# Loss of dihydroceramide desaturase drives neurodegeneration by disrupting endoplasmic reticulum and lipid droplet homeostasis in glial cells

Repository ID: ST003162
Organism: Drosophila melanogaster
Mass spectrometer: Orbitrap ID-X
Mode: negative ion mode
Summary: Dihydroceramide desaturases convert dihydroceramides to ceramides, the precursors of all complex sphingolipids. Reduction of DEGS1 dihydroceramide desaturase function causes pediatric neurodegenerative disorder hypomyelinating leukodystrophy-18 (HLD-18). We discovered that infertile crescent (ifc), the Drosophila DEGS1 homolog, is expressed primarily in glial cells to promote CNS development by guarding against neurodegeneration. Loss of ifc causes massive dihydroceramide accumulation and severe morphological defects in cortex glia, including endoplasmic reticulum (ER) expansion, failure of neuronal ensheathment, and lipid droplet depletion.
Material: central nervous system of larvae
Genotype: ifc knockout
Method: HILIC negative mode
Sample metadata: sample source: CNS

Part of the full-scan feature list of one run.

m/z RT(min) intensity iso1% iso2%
101.036 11.83 2.0e3 - -
93.009 11.86 2.4e4 - -
100.985 11.86 2.2e4 - -
138.031 11.86 5.0e3 - -
130.041 11.86 4.8e3 - -
118.041 11.86 3.1e3 - -
143.108 11.86 2.3e3 - -
127.015 11.86 2.2e3 - -
116.959 11.86 2.1e3 - -
122.966 11.90 1.1e4 - -
162.031 11.90 3.5e3 - -
150.961 11.93 6.7e3 - -
190.954 11.96 8.8e3 - -
187.955 11.96 8.0e3 - -
738.759 11.96 3.7e3 - -
127.897 11.96 2.5e3 - -
140.978 11.99 1.6e4 - -
218.921 11.99 1.3e4 - -
163.994 11.99 8.6e3 - -
320.886 11.99 6.8e3 - -
665.782 11.99 6.6e3 - -
558.797 11.99 4.3e3 - -
142.051 11.99 4.2e3 - -
124.040 11.99 3.9e3 - -
135.945 11.99 3.3e3 - -
107.050 11.99 2.4e3 - -
253.927 12.02 1.9e4 - -
334.887 12.02 1.8e4 - -
364.878 12.02 1.6e4 - -
359.891 12.02 1.4e4 - -
324.885 12.02 1.3e4 - -
430.851 12.02 1.2e4 - -
237.932 12.02 1.2e4 - -
228.925 12.02 1.1e4 - -
559.816 12.02 8.5e3 - -
270.943 12.02 8.5e3 - -
96.987 12.02 8.1e3 - -
579.812 12.02 7.5e3 - -
393.864 12.02 7.5e3 - -
536.815 12.02 7.0e3 - -
340.881 12.02 6.8e3 - -
368.384 12.02 6.2e3 69 -
294.893 12.02 5.8e3 - -
81.991 12.02 5.1e3 - -
111.020 12.02 5.1e3 - -
163.963 12.02 5.0e3 - -
107.934 12.02 4.9e3 - -
230.947 12.02 4.7e3 - -
131.968 12.02 4.3e3 - -
453.849 12.02 4.2e3 - -
302.903 12.02 3.9e3 - -
74.991 12.02 3.9e3 - -
685.778 12.02 3.9e3 - -
272.917 12.02 3.8e3 - -
162.982 12.02 3.2e3 - -
468.854 12.02 2.5e3 - -
449.862 12.02 2.3e3 - -
244.963 12.02 2.3e3 - -
246.930 12.02 2.3e3 - -
118.918 12.02 2.2e3 - -
73.726 12.02 2.1e3 - -
140.965 12.02 2.1e3 - -
118.952 12.02 2.0e3 - -
94.030 12.02 2.0e3 - -
824.728 12.05 2.2e4 19 -
293.920 12.05 2.2e4 - -
294.896 12.05 1.8e4 - -
227.948 12.05 1.2e4 - -
718.764 12.05 1.1e4 - -
373.868 12.05 1.1e4 - -
204.971 12.05 1.0e4 - -
399.884 12.05 9.6e3 - -
348.388 12.05 9.4e3 - -
343.896 12.05 9.4e3 - -
930.694 12.05 8.5e3 - -
269.959 12.05 8.3e3 - -
125.981 12.05 7.5e3 - -
98.022 12.05 7.0e3 - -
310.935 12.05 6.8e3 - -
401.371 12.05 6.6e3 - -
402.885 12.05 5.7e3 - -
479.834 12.05 5.6e3 - -
280.921 12.05 5.3e3 - -
147.961 12.05 5.3e3 - -
171.958 12.05 4.2e3 - -
654.790 12.05 4.2e3 - -
376.907 12.05 3.9e3 - -
180.926 12.05 3.8e3 - -
242.945 12.05 3.6e3 - -
84.990 12.05 3.5e3 - -
68.089 12.05 3.1e3 - -
165.973 12.05 2.7e3 - -
416.900 12.05 2.7e3 - -
91.039 12.05 2.6e3 - -
108.045 12.05 2.4e3 - -
312.914 12.05 2.2e3 - -
71.014 12.05 2.0e3 - -
190.955 12.08 2.3e4 - -
182.931 12.08 2.0e4 - -
277.925 12.08 1.8e4 - -
256.927 12.08 1.8e4 - -
84.991 12.08 1.8e4 - -
400.856 12.08 1.8e4 - -
314.900 12.08 1.5e4 - -
484.851 12.08 1.5e4 - -
164.978 12.08 1.5e4 - -
173.494 12.08 1.4e4 - -
296.919 12.08 1.3e4 - -
160.949 12.08 1.1e4 - -
268.918 12.08 1.0e4 - -
470.843 12.08 9.3e3 - -
362.891 12.08 9.2e3 - -
203.987 12.08 8.4e3 - -
426.851 12.08 8.3e3 - -
430.849 12.08 8.0e3 - -
206.950 12.08 7.2e3 - -
128.980 12.08 6.9e3 - -
373.867 12.08 6.5e3 - -
356.904 12.08 6.2e3 - -
76.970 12.08 5.5e3 - -
250.940 12.08 5.3e3 - -
99.006 12.08 5.1e3 - -
211.953 12.08 5.0e3 - -
295.405 12.08 4.7e3 - -
590.817 12.08 4.4e3 - -
157.123 12.08 3.9e3 - -
142.051 12.08 3.9e3 - -
309.951 12.08 3.8e3 - -
120.057 12.08 3.8e3 - -
180.958 12.08 3.7e3 - -
125.035 12.08 3.6e3 - -
840.698 12.08 3.2e3 - -
124.983 12.08 3.1e3 - -
465.857 12.08 2.9e3 - -
222.915 12.08 2.8e3 - -
137.035 12.08 2.5e3 - -
287.899 12.08 2.5e3 - -
83.724 12.08 2.4e3 - -
100.003 12.08 2.2e3 - -
73.029 12.08 2.1e3 - -
482.872 12.08 2.0e3 - -
526.828 12.08 1.9e3 - -
99.045 12.08 1.8e3 - -
355.873 12.11 1.7e4 - -
178.934 12.11 1.6e4 - -
236.931 12.11 1.4e4 - -
196.936 12.11 1.3e4 - -
298.906 12.11 1.1e4 - -
138.941 12.11 1.1e4 - -
628.773 12.11 8.2e3 - -
562.798 12.11 6.8e3 - -
228.958 12.11 6.2e3 - -
121.029 12.11 5.8e3 - -
95.980 12.11 5.5e3 - -
521.825 12.11 5.0e3 - -
446.846 12.11 4.7e3 - -
133.041 12.11 4.2e3 - -
642.781 12.11 3.8e3 - -
256.918 12.11 3.5e3 - -
129.056 12.11 3.2e3 - -
632.793 12.11 2.1e3 - -
280.895 12.11 1.9e3 - -
137.940 12.11 1.8e3 - -
408.856 12.14 1.3e4 - -
456.836 12.14 1.2e4 - -
375.870 12.14 1.2e4 - -
284.899 12.14 9.4e3 - -
103.040 12.14 4.5e3 - -
94.993 12.14 3.2e3 - -
105.046 12.14 2.8e3 - -
85.029 12.14 2.8e3 - -
156.057 12.14 1.9e3 - -
116.958 12.17 1.4e4 - -
522.809 12.17 1.3e4 - -
72.969 12.17 7.3e3 - -
288.896 12.17 6.9e3 - -
500.826 12.17 5.8e3 - -
246.904 12.17 5.4e3 - -
118.957 12.17 4.2e3 - -
102.056 12.17 4.1e3 - -
106.041 12.17 3.9e3 - -
74.991 12.17 3.7e3 - -
312.876 12.17 3.6e3 - -
363.860 12.17 3.1e3 - -
129.019 12.17 3.0e3 - -
115.051 12.17 2.7e3 - -
93.035 12.17 2.6e3 - -
150.989 12.17 2.2e3 - -
266.914 12.17 2.2e3 - -
114.936 12.20 6.3e3 - -
173.495 12.20 5.9e3 - -
366.844 12.20 5.8e3 - -
432.817 12.20 4.6e3 - -
132.020 12.20 3.7e3 - -
107.025 12.20 3.5e3 - -
96.009 12.20 3.3e3 - -
142.041 12.20 2.5e3 - -
383.854 12.20 2.4e3 - -
154.942 12.20 2.2e3 - -
143.035 12.20 2.1e3 - -
157.052 12.23 8.9e3 - -
125.900 12.23 5.0e3 - -
90.971 12.23 4.4e3 - -
472.809 12.23 2.5e3 - -
166.936 12.23 2.2e3 - -
163.937 12.23 2.1e3 - -
72.970 12.26 1.2e4 - -
220.887 12.26 9.7e3 - -
166.054 12.26 9.0e3 - -
260.880 12.26 8.5e3 - -
326.852 12.26 7.1e3 - -
142.051 12.26 3.7e3 - -
138.031 12.26 3.3e3 - -
103.015 12.26 2.6e3 - -
538.783 12.26 2.5e3 - -
74.994 12.26 2.5e3 - -
160.947 12.29 1.4e4 - -
118.958 12.29 7.4e3 - -
162.947 12.29 5.7e3 - -
274.887 12.29 4.9e3 - -
109.041 12.29 4.4e3 - -
99.926 12.29 3.5e3 - -
198.905 12.29 3.3e3 - -
123.056 12.29 3.0e3 - -
380.851 12.29 2.4e3 - -
158.036 12.29 2.3e3 - -
234.895 12.29 2.2e3 - -
212.913 12.32 1.4e4 - -
95.980 12.32 5.2e3 - -
94.993 12.32 5.1e3 - -
446.824 12.32 2.1e3 - -
126.903 12.35 6.7e3 - -
157.123 12.35 3.9e3 - -
120.057 12.35 3.8e3 - -
125.035 12.35 3.5e3 - -
85.029 12.35 3.2e3 - -
115.040 12.35 3.0e3 - -
111.056 12.35 2.6e3 - -
80.965 12.38 6.2e3 - -
102.056 12.38 4.5e3 - -
137.035 12.38 3.6e3 - -
162.031 12.38 3.5e3 - -
112.040 12.38 2.9e3 - -
136.040 12.38 2.8e3 - -
143.035 12.38 2.6e3 - -
93.034 12.38 2.5e3 - -
340.859 12.38 2.4e3 - -
146.025 12.38 2.2e3 - -
138.031 12.42 6.1e3 - -
114.936 12.42 5.8e3 - -
130.051 12.42 3.4e3 - -
103.015 12.42 2.7e3 - -
86.025 12.42 2.5e3 - -
129.056 12.42 2.5e3 - -
94.030 12.42 2.5e3 - -
153.030 12.42 2.3e3 - -
98.967 12.42 2.3e3 - -
98.025 12.45 2.2e4 - -
130.041 12.45 4.4e3 - -
172.063 12.45 4.3e3 - -
157.123 12.45 4.2e3 - -
111.056 12.45 3.2e3 - -
116.934 12.45 3.1e3 - -
87.045 12.45 2.7e3 - -
158.950 12.45 2.0e3 - -
170.036 12.45 2.0e3 - -
94.980 12.48 2.6e4 - -
157.052 12.48 1.0e4 - -
125.900 12.48 5.2e3 - -
188.939 12.48 5.0e3 - -
148.051 12.48 3.4e3 - -
115.040 12.48 3.0e3 - -
112.004 12.48 2.6e3 - -
283.259 12.48 2.4e3 - -
78.959 12.51 5.0e3 - -
133.041 12.51 4.0e3 - -
76.970 12.51 3.9e3 - -
100.040 12.51 3.5e3 - -
129.019 12.51 2.9e3 - -
194.869 12.51 2.7e3 - -
155.046 12.51 2.6e3 - -
132.057 12.51 2.5e3 - -
212.835 12.51 2.4e3 - -
171.031 12.51 2.4e3 - -
135.056 12.51 2.4e3 - -
143.108 12.51 2.1e3 - -
184.052 12.51 2.0e3 - -
74.025 12.55 2.2e4 - -
255.229 12.55 8.1e3 - -
99.019 12.55 8.0e3 - -
114.936 12.55 6.3e3 - -
102.020 12.55 4.0e3 - -
136.051 12.55 4.0e3 - -
283.259 12.55 3.1e3 - -
135.945 12.55 2.6e3 - -
110.036 12.55 1.8e3 - -
118.041 12.58 3.5e3 - -
127.051 12.58 3.3e3 - -
105.046 12.58 3.2e3 - -
129.056 12.58 3.0e3 - -
94.030 12.58 2.8e3 - -
196.867 12.58 2.4e3 - -
134.047 12.61 1.1e4 - -
107.025 12.61 4.7e3 - -
171.067 12.61 4.4e3 - -
158.036 12.61 3.0e3 - -
142.041 12.61 3.0e3 - -
122.025 12.61 2.3e3 - -
160.051 12.61 2.0e3 - -
200.953 12.61 1.9e3 - -
116.025 12.64 4.1e3 - -
117.019 12.64 4.1e3 - -
137.036 12.64 4.0e3 - -
96.009 12.64 3.8e3 - -
125.036 12.64 3.8e3 - -
148.052 12.64 3.5e3 - -
438.849 12.64 3.2e3 - -
123.056 12.64 3.1e3 - -
139.051 12.64 3.1e3 - -
141.030 12.64 2.9e3 - -
98.967 12.64 2.6e3 - -
614.814 12.64 2.1e3 - -
145.052 12.64 1.9e3 - -
132.020 12.67 5.3e3 - -
111.056 12.67 4.0e3 - -
76.970 12.67 3.7e3 - -
176.961 12.67 3.7e3 - -
86.025 12.67 3.4e3 - -
116.934 12.67 3.2e3 - -
110.025 12.67 3.2e3 - -
103.015 12.67 2.5e3 - -
107.050 12.67 2.3e3 - -
94.001 12.67 2.1e3 - -
83.024 12.71 6.3e3 - -
416.867 12.71 6.1e3 - -
111.020 12.71 5.3e3 - -
88.988 12.71 2.4e3 - -
158.047 12.71 1.9e3 - -
138.935 12.71 1.9e3 - -
110.036 12.71 1.8e3 - -
88.004 12.74 4.2e3 - -
136.040 12.74 3.0e3 - -
108.020 12.74 2.6e3 - -
146.036 12.74 2.1e3 - -
156.057 12.74 1.9e3 - -
72.993 12.74 1.8e3 - -
98.025 12.80 2.3e4 - -
102.020 12.80 4.4e3 - -
112.040 12.80 3.1e3 - -
123.056 12.80 2.9e3 - -
326.846 12.80 2.4e3 - -
125.024 12.80 2.1e3 - -
78.959 12.83 4.9e3 - -
100.040 12.83 3.7e3 - -
115.040 12.83 2.8e3 - -
154.026 12.83 2.7e3 - -
96.009 12.87 3.9e3 - -
93.035 12.87 2.5e3 - -
188.939 12.87 2.4e3 - -
115.051 12.87 2.4e3 - -
122.036 12.87 2.3e3 - -
212.913 12.87 2.2e3 - -
82.030 12.90 1.4e4 - -
157.052 12.90 1.0e4 - -
118.051 12.90 6.0e3 - -
158.036 12.90 3.5e3 - -
129.056 12.90 3.3e3 - -
171.103 12.90 3.1e3 - -
144.057 12.90 2.9e3 - -
87.045 12.90 2.6e3 - -
150.056 12.90 2.3e3 - -
91.030 12.93 2.2e4 - -
83.024 12.93 6.7e3 - -
118.041 12.93 4.3e3 - -
137.035 12.93 4.2e3 - -
96.977 12.93 4.0e3 - -
108.020 12.93 3.4e3 - -
160.949 12.93 2.4e3 - -
157.087 12.93 2.2e3 - -
87.003 12.93 2.2e3 - -
108.045 12.93 2.0e3 - -
173.047 12.93 1.9e3 - -
121.029 12.96 7.0e3 - -
142.051 12.96 6.1e3 - -
176.961 12.96 4.4e3 - -
148.051 12.96 3.4e3 - -
127.051 12.96 3.2e3 - -
592.831 12.96 3.1e3 - -
94.030 12.96 2.9e3 - -
103.015 12.96 2.8e3 - -
116.934 12.96 2.8e3 - -
148.061 12.96 2.3e3 - -
171.139 12.96 2.0e3 - -
150.989 12.96 1.9e3 - -
94.993 12.99 9.1e3 - -
255.229 12.99 8.2e3 - -
95.980 12.99 5.0e3 - -
112.004 12.99 4.4e3 - -
96.009 12.99 3.3e3 - -
175.960 12.99 3.1e3 - -
